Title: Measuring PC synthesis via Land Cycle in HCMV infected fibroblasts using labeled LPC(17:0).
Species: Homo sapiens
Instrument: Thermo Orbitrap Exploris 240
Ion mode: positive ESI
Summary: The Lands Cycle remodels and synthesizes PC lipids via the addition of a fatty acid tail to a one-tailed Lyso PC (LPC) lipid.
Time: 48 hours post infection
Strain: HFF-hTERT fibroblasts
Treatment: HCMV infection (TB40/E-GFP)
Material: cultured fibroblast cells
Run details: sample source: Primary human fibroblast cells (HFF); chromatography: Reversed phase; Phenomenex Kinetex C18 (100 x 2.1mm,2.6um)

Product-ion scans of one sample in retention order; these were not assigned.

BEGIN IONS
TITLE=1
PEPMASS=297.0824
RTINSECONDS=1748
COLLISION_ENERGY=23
55.9875 87
57.9517 84
60.0255 83
89.9072 98
96.0875 89
122.0909 100
157.8915 79
211.0523 83
END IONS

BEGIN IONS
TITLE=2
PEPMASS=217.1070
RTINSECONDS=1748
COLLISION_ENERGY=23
75.8774 14
127.0979 15
130.1048 13
155.0706 29
202.0658 20
217.1064 100
END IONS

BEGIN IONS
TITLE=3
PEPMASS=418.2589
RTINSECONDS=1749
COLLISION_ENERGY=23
83.8867 82
147.0722 83
311.3358 81
340.9336 89
343.1743 92
415.0003 100
END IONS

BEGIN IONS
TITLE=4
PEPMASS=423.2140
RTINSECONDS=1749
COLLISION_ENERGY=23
321.0735 9
339.8899 10
411.1677 9
423.2138 100
END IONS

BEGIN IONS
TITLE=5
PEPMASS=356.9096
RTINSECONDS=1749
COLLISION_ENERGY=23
175.8164 54
287.0074 100
318.0742 74
END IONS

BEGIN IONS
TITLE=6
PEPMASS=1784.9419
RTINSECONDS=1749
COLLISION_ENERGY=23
153.6872 94
156.6764 81
186.2925 94
257.6507 82
279.9013 81
319.1245 77
596.9811 100
845.6128 94
END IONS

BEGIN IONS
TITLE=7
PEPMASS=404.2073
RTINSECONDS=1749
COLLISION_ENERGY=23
56.8948 49
77.1052 49
126.0956 54
202.0890 100
220.8102 47
289.9734 63
END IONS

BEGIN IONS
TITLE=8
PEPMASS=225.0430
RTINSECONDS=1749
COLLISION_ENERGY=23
50.9045 25
51.9369 23
137.8506 24
225.0429 100
END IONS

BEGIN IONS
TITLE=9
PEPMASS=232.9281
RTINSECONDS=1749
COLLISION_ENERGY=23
88.0116 59
88.9785 58
202.0889 100
END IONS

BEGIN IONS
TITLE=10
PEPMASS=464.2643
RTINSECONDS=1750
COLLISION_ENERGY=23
77.0870 70
148.8838 100
183.9895 80
189.0175 90
206.7705 75
END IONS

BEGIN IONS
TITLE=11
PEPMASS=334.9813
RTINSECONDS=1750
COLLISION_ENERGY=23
53.4744 37
93.2992 45
94.5495 41
97.8428 47
111.8109 50
114.5999 38
205.0238 100
227.6635 43
268.6813 46
END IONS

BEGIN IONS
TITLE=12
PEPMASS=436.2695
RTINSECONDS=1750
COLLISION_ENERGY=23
67.0658 78
81.0278 73
92.1279 100
185.7753 78
188.2375 77
352.8706 78
408.4209 77
END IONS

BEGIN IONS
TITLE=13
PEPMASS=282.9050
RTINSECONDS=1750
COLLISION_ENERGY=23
53.1023 72
54.4148 64
64.5576 71
66.3993 67
73.7282 75
78.8725 81
92.8683 64
99.3139 62
100.6972 68
115.7794 75
187.7115 64
274.4814 100
END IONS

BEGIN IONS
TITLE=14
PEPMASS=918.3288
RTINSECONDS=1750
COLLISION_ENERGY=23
112.5321 54
143.1956 54
174.0412 53
194.5019 52
202.0888 100
209.9049 52
300.5038 56
END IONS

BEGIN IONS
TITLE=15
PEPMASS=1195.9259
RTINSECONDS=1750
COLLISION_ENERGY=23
148.9484 44
202.0888 100
203.0701 47
293.0549 49
307.8889 48
358.0550 51
514.4120 45
592.6757 52
882.3834 51
1012.2169 51
1094.7698 53
1096.7843 57
END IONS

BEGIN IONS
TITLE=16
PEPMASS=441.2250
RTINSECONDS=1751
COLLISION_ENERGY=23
50.0687 4
89.0514 3
173.1092 3
276.3299 4
417.7850 4
441.2246 100
END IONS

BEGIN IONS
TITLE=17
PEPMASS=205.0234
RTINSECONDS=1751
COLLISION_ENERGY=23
88.9782 15
205.0233 100
END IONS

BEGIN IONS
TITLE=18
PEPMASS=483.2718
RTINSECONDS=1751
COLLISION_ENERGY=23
51.9398 14
63.9625 17
70.0221 19
270.1195 17
281.2928 16
286.8195 16
483.2714 100
END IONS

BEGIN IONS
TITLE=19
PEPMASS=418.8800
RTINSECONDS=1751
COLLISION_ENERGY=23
69.4927 51
111.7465 45
115.3364 47
122.1624 47
123.2375 47
212.7673 45
223.3473 43
240.5843 44
350.8924 100
382.5850 47
END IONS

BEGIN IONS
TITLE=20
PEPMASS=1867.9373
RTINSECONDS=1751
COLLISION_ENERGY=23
159.7890 78
177.6624 76
234.6609 86
371.2151 92
438.2664 82
1000.7738 87
1337.0596 100
1405.0570 90
END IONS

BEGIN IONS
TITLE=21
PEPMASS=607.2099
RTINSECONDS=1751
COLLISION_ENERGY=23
88.9781 99
120.0097 93
126.0078 90
193.8606 85
346.1048 100
408.3197 86
569.6093 100
END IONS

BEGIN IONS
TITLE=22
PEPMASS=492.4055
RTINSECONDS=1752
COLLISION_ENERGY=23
55.6442 52
56.3776 42
68.5583 51
76.7654 44
77.8741 55
82.5631 48
93.7177 43
107.3285 44
119.7522 56
151.5934 54
162.7762 51
174.5764 59
202.0890 100
333.5968 54
END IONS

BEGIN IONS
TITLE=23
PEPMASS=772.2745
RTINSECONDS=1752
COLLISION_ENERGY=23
80.9478 91
86.1142 82
94.9240 82
99.9461 80
221.0844 100
339.7010 81
501.0276 85
759.5743 91
END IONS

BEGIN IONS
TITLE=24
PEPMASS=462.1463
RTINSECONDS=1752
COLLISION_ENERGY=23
168.7952 51
192.9915 45
202.0890 100
256.8205 61
277.9397 57
282.2581 50
285.8218 56
END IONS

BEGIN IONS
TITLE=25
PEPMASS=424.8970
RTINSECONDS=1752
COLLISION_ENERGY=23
53.9552 87
57.9837 77
74.0256 76
89.9639 74
104.1337 100
154.9229 81
158.8461 80
235.2246 79
284.0690 82
371.7474 95
END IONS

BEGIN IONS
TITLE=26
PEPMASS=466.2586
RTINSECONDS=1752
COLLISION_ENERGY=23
52.5846 98
57.5846 97
69.3070 85
73.3939 89
87.9339 100
88.8173 92
113.5519 90
148.7280 88
150.6945 85
170.0783 97
END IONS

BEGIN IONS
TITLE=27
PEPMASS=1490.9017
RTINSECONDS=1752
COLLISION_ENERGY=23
161.7988 54
161.9808 50
195.0634 50
202.0889 100
388.9765 57
418.3044 54
660.8436 52
672.6572 50
707.7083 51
816.0929 60
937.8288 65
1262.1083 60
END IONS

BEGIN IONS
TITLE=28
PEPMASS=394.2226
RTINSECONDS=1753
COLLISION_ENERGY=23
65.8979 97
80.0816 90
124.1278 95
282.1243 100
END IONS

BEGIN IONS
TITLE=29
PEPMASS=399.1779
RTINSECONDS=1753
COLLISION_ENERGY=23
51.6734 2
54.8542 2
65.0541 2
71.3899 2
72.2276 2
82.7991 2
104.9656 2
114.5182 2
117.4447 2
170.7523 2
190.7052 2
260.4727 2
399.1778 100
END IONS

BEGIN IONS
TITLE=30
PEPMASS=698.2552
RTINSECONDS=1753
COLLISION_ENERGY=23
80.9478 100
221.0841 56
239.0945 64
274.8886 45
295.1032 77
369.1226 74
381.8849 52
431.4518 47
437.2347 47
END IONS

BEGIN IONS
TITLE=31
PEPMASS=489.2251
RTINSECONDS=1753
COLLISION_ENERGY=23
52.1625 5
63.6756 6
66.2507 7
66.7597 6
68.3126 6
72.8675 6
73.1728 6
224.5768 7
407.3062 7
489.2246 100
END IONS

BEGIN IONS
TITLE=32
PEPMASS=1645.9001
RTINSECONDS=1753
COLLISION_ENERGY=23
191.7980 83
230.7755 88
260.4188 82
339.2414 100
432.6196 93
514.9507 81
1321.5688 91
END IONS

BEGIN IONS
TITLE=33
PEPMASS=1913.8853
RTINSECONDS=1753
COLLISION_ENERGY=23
176.2112 57
183.5829 62
202.0889 100
218.6901 54
240.1725 55
521.9773 55
558.4252 60
583.7121 67
721.1104 64
1715.5958 60
END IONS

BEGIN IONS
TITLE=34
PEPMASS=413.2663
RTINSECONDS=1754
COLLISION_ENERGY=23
80.9570 23
138.0858 20
174.8381 18
176.8678 18
413.2666 100
END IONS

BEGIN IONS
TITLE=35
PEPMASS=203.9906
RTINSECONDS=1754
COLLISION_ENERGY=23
155.8438 12
201.0709 13
203.9907 100
END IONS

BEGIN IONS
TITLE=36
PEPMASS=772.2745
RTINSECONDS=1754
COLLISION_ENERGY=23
107.8966 78
107.9667 100
411.4944 86
626.0194 98
675.6013 75
END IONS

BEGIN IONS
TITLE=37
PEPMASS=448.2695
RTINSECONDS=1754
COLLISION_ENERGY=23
58.9815 100
91.9373 97
142.9865 96
420.2108 87
END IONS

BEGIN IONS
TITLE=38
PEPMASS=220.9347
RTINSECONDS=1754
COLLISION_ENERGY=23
65.9674 18
90.9765 100
93.0596 16
141.1210 13
165.2153 13
END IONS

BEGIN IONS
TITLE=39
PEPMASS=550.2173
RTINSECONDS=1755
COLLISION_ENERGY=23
107.9247 89
304.1356 90
313.2482 96
368.2292 100
END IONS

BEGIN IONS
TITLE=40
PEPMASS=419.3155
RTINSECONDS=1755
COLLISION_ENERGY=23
75.0248 88
85.9053 86
85.9540 92
126.9722 94
327.7103 84
351.1450 100
END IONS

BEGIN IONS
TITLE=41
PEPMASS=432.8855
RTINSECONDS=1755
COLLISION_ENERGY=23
77.9857 100
84.0208 87
117.9354 86
155.0467 78
168.8847 81
271.3343 98
309.8638 88
314.7549 85
374.9903 85
END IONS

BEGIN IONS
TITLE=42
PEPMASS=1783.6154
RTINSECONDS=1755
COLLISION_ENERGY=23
159.6291 60
167.2688 57
190.4806 58
202.0888 100
532.6891 60
557.3721 59
742.9907 74
1012.5109 60
1013.2078 61
1732.4934 62
END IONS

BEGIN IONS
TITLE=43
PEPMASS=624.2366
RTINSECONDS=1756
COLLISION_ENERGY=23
202.0889 76
239.0954 78
295.1029 100
330.2612 43
330.3825 34
369.1234 39
512.5175 47
615.8178 39
END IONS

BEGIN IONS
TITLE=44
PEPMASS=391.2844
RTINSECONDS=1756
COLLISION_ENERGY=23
70.0344 82
74.8747 100
103.8688 97
138.1423 92
351.6834 90
351.7343 90
366.2943 94
END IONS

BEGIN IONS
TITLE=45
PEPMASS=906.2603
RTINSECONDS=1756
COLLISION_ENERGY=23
131.9753 27
137.9733 33
141.8438 29
202.0889 47
309.9025 30
331.9101 27
355.0708 100
359.0296 33
429.0897 79
462.9707 30
633.7128 29
661.7435 26
END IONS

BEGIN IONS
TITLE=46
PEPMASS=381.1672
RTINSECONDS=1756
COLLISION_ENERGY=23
51.9876 6
71.0007 6
124.9365 6
343.8456 6
344.1023 6
381.1672 100
END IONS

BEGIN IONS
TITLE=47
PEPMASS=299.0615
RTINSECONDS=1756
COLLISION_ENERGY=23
124.9087 48
149.0412 52
154.8664 53
281.0505 65
299.0622 100
END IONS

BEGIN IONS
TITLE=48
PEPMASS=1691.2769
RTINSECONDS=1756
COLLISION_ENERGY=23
184.5241 82
187.2057 100
238.7473 81
252.3917 72
289.3535 94
496.2812 84
834.5508 84
END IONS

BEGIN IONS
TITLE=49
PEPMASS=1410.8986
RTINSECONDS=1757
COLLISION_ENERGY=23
203.0712 91
243.8521 84
252.0356 87
266.1943 91
280.9974 76
291.0738 79
303.1955 79
378.1800 79
431.4942 100
523.9050 89
1000.1256 92
END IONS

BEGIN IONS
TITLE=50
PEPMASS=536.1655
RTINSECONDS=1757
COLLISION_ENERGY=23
197.1047 20
281.0517 44
299.0606 100
359.0291 23
415.0357 51
503.1066 51
END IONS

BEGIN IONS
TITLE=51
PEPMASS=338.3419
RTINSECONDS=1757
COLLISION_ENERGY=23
63.9940 28
134.8710 30
179.0128 27
201.1163 24
338.3414 100
END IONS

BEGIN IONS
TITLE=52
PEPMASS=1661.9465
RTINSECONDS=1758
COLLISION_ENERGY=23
156.9862 73
174.5091 81
188.7197 94
280.1647 83
511.6212 84
586.3515 86
627.8471 86
661.5371 87
1170.6979 87
1270.1974 89
1487.2346 100
END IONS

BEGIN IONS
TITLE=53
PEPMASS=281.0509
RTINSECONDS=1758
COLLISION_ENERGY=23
102.9310 43
159.0082 48
202.0658 76
281.0515 100
END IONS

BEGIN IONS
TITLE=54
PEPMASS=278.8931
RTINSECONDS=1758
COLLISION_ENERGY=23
50.3211 94
53.7007 89
54.9692 89
55.3419 91
56.3187 89
59.0933 80
87.5885 96
115.6618 85
170.2402 100
173.4830 93
177.6149 90
186.2306 90
226.3821 90
END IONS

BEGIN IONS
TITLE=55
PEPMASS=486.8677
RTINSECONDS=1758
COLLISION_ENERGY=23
89.0676 93
103.9093 100
152.0126 94
168.0292 93
END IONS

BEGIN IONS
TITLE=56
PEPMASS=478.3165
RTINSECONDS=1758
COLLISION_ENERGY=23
53.9940 94
60.0668 89
244.7712 100
302.7777 75
350.6552 77
353.7544 78
471.8106 78
END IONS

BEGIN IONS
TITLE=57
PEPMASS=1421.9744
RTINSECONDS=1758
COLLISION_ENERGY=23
172.9814 21
181.1087 16
332.0078 16
802.0212 17
980.2191 18
989.0293 19
1131.6158 18
1175.3875 19
1248.9065 20
1421.9778 100
END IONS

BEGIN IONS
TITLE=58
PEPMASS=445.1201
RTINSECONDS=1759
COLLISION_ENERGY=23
61.0482 92
133.1378 94
213.8203 93
290.2741 100
341.0193 89
417.8420 96
END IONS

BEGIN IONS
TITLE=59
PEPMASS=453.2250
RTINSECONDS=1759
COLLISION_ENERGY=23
57.0461 44
93.0249 37
97.0280 36
128.1701 39
256.0322 41
362.0838 37
439.0115 37
453.2241 100
END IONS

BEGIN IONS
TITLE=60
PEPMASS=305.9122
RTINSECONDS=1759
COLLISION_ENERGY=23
51.3109 77
60.4216 93
89.5720 85
95.8133 75
121.8242 72
129.4299 100
188.6600 72
216.0653 72
291.4446 78
294.6060 75
END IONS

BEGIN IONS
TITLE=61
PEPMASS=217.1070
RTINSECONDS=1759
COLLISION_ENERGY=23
51.9726 15
144.1410 15
155.0704 28
169.1766 14
217.1066 100
END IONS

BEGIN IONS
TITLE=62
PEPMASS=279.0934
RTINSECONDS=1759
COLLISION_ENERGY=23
56.6471 23
75.0427 20
80.9479 32
97.5903 20
112.6298 23
139.5095 20
141.3798 25
170.4994 21
173.5061 20
279.0937 100
END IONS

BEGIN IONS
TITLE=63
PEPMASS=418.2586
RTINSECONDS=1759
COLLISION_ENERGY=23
50.9634 82
77.0843 94
87.9265 99
128.0931 89
221.1140 84
246.7731 93
350.8938 100
END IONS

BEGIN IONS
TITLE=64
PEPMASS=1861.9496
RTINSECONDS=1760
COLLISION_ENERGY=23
856.0963 100
913.2128 99
END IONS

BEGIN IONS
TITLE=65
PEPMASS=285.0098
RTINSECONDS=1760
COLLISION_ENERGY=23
51.0797 98
54.9814 85
241.8383 100
255.2612 70
END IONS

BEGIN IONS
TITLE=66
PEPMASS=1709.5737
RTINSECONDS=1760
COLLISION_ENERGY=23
205.4045 91
241.6537 76
367.8812 80
369.9329 86
420.2719 82
712.5860 100
1013.7808 84
1360.7498 98
1482.6855 92
END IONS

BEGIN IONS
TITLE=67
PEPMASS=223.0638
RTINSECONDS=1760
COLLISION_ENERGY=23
120.1346 11
154.0378 11
223.0635 100
END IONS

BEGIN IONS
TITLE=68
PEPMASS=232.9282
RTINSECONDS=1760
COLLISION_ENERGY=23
88.9781 100
155.1965 67
188.0126 79
203.0705 70
231.2777 83
END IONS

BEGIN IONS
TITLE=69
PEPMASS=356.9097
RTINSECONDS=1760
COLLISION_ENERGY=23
87.9166 86
115.0564 100
138.8609 94
170.0167 89
END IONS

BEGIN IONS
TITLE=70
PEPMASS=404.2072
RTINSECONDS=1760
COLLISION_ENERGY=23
61.0238 96
118.9667 96
250.2879 100
252.9852 90
END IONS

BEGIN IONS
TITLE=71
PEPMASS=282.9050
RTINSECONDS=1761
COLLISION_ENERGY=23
81.9485 98
189.2028 100
212.8455 96
END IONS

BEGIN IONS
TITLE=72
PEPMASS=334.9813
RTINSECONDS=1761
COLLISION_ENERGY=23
50.9241 39
87.0488 48
88.9779 47
119.9686 45
205.0230 100
END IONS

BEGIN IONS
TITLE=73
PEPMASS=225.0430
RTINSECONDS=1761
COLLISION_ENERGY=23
88.9780 33
105.1395 25
108.1125 27
225.0430 100
END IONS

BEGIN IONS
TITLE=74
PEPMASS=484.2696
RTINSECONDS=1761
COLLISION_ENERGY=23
105.8524 68
186.1039 71
220.1160 69
221.0216 81
484.2732 100
END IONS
